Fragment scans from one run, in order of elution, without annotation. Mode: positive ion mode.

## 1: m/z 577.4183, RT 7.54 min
BEGIN PEAKS
(397.3500,100)
(575.4186,100)
(509.2848,90)
(398.3549,30)
(510.2882,27)
(533.2676,11)
(399.3571,8)
(415.3591,6)
(575.2520,6)
(531.2636,6)
END PEAKS

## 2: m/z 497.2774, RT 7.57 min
BEGIN PEAKS
(497.2759,100)
(441.2133,13)
(285.1735,9)
(267.1602,6)
(303.1889,6)
(395.2133,4)
(423.2030,4)
(169.0517,3)
(494.5755,3)
(442.2185,3)
END PEAKS

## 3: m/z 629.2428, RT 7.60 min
BEGIN PEAKS
(629.2423,100)
(261.1123,34)
(409.1278,25)
(531.2628,13)
(507.2085,9)
(410.1370,7)
(287.0905,4)
(262.1144,4)
(337.1066,3)
(586.2270,2)
END PEAKS

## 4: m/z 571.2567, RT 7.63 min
BEGIN PEAKS
(531.2676,100)
(532.2676,39)
(571.2556,22)
(525.2442,14)
(543.2587,14)
(561.2756,11)
(509.2831,8)
(533.2692,5)
(544.2634,3)
END PEAKS

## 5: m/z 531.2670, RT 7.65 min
BEGIN PEAKS
(531.2663,100)
(375.1752,12)
(319.1118,7)
(376.1804,6)
(431.2334,3)
(263.0521,2)
END PEAKS

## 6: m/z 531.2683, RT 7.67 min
BEGIN PEAKS
(531.2670,100)
(375.1753,19)
(529.3513,8)
(319.1092,6)
(263.0525,5)
(353.2694,5)
(431.2342,5)
(432.2448,4)
(376.1804,3)
(487.3014,3)
END PEAKS

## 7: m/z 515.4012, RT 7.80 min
BEGIN PEAKS
(350.2615,100)
(231.1453,65)
(350.7625,47)
(387.2458,40)
(295.1974,39)
(223.0518,34)
(313.2083,29)
(331.2185,26)
(112.0300,24)
(515.3942,21)
END PEAKS

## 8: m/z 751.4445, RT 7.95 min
BEGIN PEAKS
(751.4471,100)
(749.4340,3)
(615.4276,2)
(749.4933,2)
END PEAKS

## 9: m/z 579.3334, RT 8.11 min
BEGIN PEAKS
(262.9981,100)
(180.9914,57)
(235.0024,31)
(244.9859,16)
(319.0616,14)
(216.9922,14)
(162.9805,13)
(237.0543,10)
(219.0073,9)
(264.0020,7)
END PEAKS

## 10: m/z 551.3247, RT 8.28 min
BEGIN PEAKS
(551.3242,100)
(449.2574,11)
(477.2507,10)
(451.2688,4)
(478.2496,4)
(549.3089,4)
(495.2580,4)
(450.2595,3)
(519.3146,2)
(393.2047,2)
END PEAKS

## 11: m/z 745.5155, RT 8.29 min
BEGIN PEAKS
(745.5148,100)
(184.0762,50)
(86.0979,4)
(185.0762,3)
(365.1370,3)
END PEAKS

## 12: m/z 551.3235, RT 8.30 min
BEGIN PEAKS
(551.3251,100)
(449.2566,11)
(477.2543,8)
(281.0582,4)
(478.2450,4)
(495.2685,4)
(80.9504,4)
(355.0669,3)
(451.2701,3)
(223.0636,3)
END PEAKS

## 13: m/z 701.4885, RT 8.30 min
BEGIN PEAKS
(701.4881,100)
(184.0737,1)
END PEAKS

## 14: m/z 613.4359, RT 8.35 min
BEGIN PEAKS
(613.4349,100)
(610.3438,6)
(611.4106,5)
(611.3527,3)
(611.9073,2)
(317.1759,2)
END PEAKS

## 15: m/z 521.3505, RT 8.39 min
BEGIN PEAKS
(521.3491,100)
(519.3166,25)
(209.0797,16)
(211.0957,4)
(309.2858,3)
(313.2744,3)
END PEAKS

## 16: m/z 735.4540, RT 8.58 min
BEGIN PEAKS
(735.4509,100)
(457.2587,2)
(158.9640,1)
END PEAKS

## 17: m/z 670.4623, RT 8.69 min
BEGIN PEAKS
(670.4631,100)
(407.2058,9)
END PEAKS

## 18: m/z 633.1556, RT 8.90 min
BEGIN PEAKS
(633.1569,100)
(357.0710,10)
(355.0741,5)
(223.0645,5)
(356.0764,4)
(224.0647,3)
(283.0520,3)
(285.0154,3)
(225.0609,3)
(266.9999,2)
END PEAKS

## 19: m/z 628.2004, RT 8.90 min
BEGIN PEAKS
(355.0730,100)
(223.0661,47)
(356.0743,34)
(299.0655,28)
(285.0131,24)
(281.0541,22)
(371.1053,20)
(267.0012,19)
(225.0447,17)
(357.0706,16)
END PEAKS

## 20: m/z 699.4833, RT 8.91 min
BEGIN PEAKS
(699.4832,100)
(337.1069,4)
END PEAKS

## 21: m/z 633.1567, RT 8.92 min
BEGIN PEAKS
(633.1555,100)
(357.0719,8)
(285.0131,6)
(356.0716,5)
(355.0738,5)
(287.0129,4)
(267.0037,4)
(223.0678,4)
(358.0715,3)
(283.0500,3)
END PEAKS

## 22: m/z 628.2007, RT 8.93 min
BEGIN PEAKS
(355.0724,100)
(223.0669,61)
(356.0734,51)
(285.0132,37)
(267.0008,31)
(299.0677,27)
(281.0514,25)
(225.0491,23)
(371.1006,20)
(341.0207,17)
END PEAKS

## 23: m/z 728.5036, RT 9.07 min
BEGIN PEAKS
(728.5016,100)
(284.8209,3)
(184.0745,3)
END PEAKS

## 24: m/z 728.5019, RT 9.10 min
BEGIN PEAKS
(728.5034,100)
(337.1078,11)
(338.1136,4)
END PEAKS

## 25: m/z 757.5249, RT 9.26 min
BEGIN PEAKS
(757.5229,100)
(184.0739,33)
(337.1114,5)
END PEAKS

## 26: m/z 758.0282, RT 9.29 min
BEGIN PEAKS
(758.0269,100)
(184.0754,14)
(184.8897,3)
(190.8993,3)
END PEAKS

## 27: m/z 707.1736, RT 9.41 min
BEGIN PEAKS
(707.1744,100)
(357.0709,7)
(356.0742,3)
(355.0734,3)
(299.0649,3)
(223.0648,2)
(343.0207,2)
(283.0519,2)
(281.0525,2)
(341.0191,2)
END PEAKS

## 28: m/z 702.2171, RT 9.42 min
BEGIN PEAKS
(355.0725,100)
(223.0663,43)
(371.1043,36)
(359.0310,31)
(356.0718,30)
(429.0932,28)
(299.0637,28)
(341.0192,24)
(281.0545,21)
(285.0134,19)
END PEAKS

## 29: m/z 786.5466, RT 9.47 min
BEGIN PEAKS
(184.0754,100)
(786.5469,74)
(337.1108,5)
(185.0779,4)
END PEAKS

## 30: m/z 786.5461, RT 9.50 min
BEGIN PEAKS
(786.5452,100)
(184.0751,74)
(185.0785,4)
(337.1063,2)
(783.6263,2)
(184.8913,2)
END PEAKS

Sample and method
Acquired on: maXis
Study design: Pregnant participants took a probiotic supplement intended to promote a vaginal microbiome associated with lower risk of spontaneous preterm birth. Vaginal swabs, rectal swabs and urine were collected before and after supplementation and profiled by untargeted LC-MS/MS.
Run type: blank
Method: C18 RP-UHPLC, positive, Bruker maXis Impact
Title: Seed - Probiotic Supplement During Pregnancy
